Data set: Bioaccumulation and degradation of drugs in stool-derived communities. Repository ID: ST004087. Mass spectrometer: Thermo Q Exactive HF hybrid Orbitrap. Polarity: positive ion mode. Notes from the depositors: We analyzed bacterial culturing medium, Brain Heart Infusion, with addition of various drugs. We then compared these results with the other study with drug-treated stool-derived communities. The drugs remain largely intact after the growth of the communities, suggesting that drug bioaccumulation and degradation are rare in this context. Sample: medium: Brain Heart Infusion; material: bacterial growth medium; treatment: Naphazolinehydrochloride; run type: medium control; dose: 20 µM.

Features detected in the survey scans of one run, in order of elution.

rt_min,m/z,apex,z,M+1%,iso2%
2.05,445.245,1.1e6,2,57,-
2.05,401.276,1.0e6,1,17,-
2.05,303.134,7.8e5,-,-,-
2.05,496.324,7.6e5,-,-,-
2.05,126.077,6.5e5,-,-,-
2.05,101.071,6.3e5,-,-,-
2.05,523.361,5.6e5,-,-,-
2.05,417.250,4.7e5,-,-,-
2.05,233.059,4.1e5,-,-,-
2.05,244.097,3.5e5,-,-,-
2.06,498.329,1.9e6,1,27,-
2.06,232.118,1.5e6,1,10,17
2.06,249.091,1.3e6,-,-,-
2.06,158.081,6.7e5,-,-,-
2.06,228.098,6.2e5,-,-,-
2.06,392.182,5.9e5,-,-,-
2.06,435.261,4.8e5,-,-,-
2.06,241.101,3.7e5,-,-,-
2.06,225.160,3.6e5,-,-,-
2.06,208.108,3.4e5,-,-,-
2.06,98.830,3.4e5,-,-,-
2.06,180.102,3.3e5,-,-,-
2.06,194.093,4.4e6,1,8,-
2.06,211.144,2.4e6,-,-,-
2.06,131.118,1.9e6,-,-,-
2.06,268.129,1.9e6,1,14,-
2.06,213.123,1.2e6,-,-,-
2.06,324.146,6.5e5,-,-,-
2.06,678.419,4.6e5,1,53,-
2.06,301.249,4.5e5,-,-,-
2.06,684.372,4.4e5,-,-,-
2.06,126.066,4.1e5,-,-,-
2.06,240.123,3.9e5,-,-,-
2.07,171.113,3.0e6,-,-,-
2.07,140.071,2.7e6,-,-,-
2.07,113.071,1.9e6,-,-,-
2.07,174.124,1.5e6,-,-,-
2.07,155.118,1.3e6,-,-,-
2.07,282.193,1.2e6,-,-,-
2.07,151.087,1.0e6,-,-,-
2.07,106.087,8.4e5,-,-,-
2.07,359.208,7.5e5,-,-,-
2.07,154.109,6.5e5,-,-,-
2.07,273.144,5.5e5,-,-,-
2.07,172.108,5.5e5,-,-,-
2.07,157.097,4.3e5,-,-,-
2.07,174.113,3.9e5,-,-,-
2.07,243.080,3.8e5,-,-,-
2.07,296.197,3.5e5,-,-,-
2.07,199.108,3.4e5,-,-,-
2.08,210.113,1.5e6,-,-,-
2.08,172.097,1.2e6,-,-,-
2.08,239.085,1.1e6,-,-,-
2.08,238.119,8.1e5,-,-,-
2.08,270.218,7.7e5,-,-,-
2.08,532.313,7.2e5,-,-,-
2.08,414.223,6.8e5,-,-,-
2.08,150.066,4.8e5,-,-,-
2.08,708.429,4.8e5,-,-,-
2.08,288.101,3.6e5,-,-,-
2.08,126.091,3.5e5,-,-,-
2.09,314.092,4.1e6,1,11,-
2.09,377.146,2.5e6,1,17,-
2.09,273.127,2.2e6,1,18,-
2.09,319.166,1.2e6,-,-,-
2.09,143.118,6.6e5,-,-,-
2.09,176.128,1.1e6,-,-,-
2.09,337.224,6.5e5,-,-,-
2.09,280.166,5.4e5,-,-,-
2.09,304.202,3.7e5,-,-,-
2.10,159.113,1.3e6,-,-,-
2.10,252.182,1.2e6,-,-,-
2.10,218.139,8.6e5,-,-,-
2.10,415.292,7.6e5,1,34,-
2.10,226.155,7.4e5,-,-,-
2.10,147.076,7.1e5,-,-,-
2.10,154.098,6.4e5,-,-,-
2.10,205.097,5.1e5,-,-,-
2.10,355.187,4.8e5,-,-,-
2.10,244.129,3.8e5,-,-,-
2.10,201.069,3.6e5,-,-,-
2.10,138.103,3.3e5,-,-,-
2.11,132.113,4.8e6,-,-,-
2.11,564.351,3.3e6,1,30,-
2.11,231.117,2.7e6,-,-,-
2.11,388.292,1.7e6,1,17,-
2.11,739.413,1.7e6,-,-,-
2.11,213.087,1.7e6,-,-,-
2.11,673.319,1.4e6,1,25,-
2.11,215.139,1.3e6,-,-,-
2.11,199.144,1.2e6,-,-,-
2.11,465.248,8.5e5,-,-,-
2.11,447.260,7.7e5,-,-,-
2.11,301.223,7.7e5,-,-,-
2.11,214.155,5.3e5,-,-,-
2.11,249.160,4.5e5,-,-,-
2.11,269.088,4.8e6,1,11,-
2.11,407.239,4.0e6,1,21,-
2.11,110.071,2.9e6,-,-,-
2.11,503.200,2.5e6,1,29,-
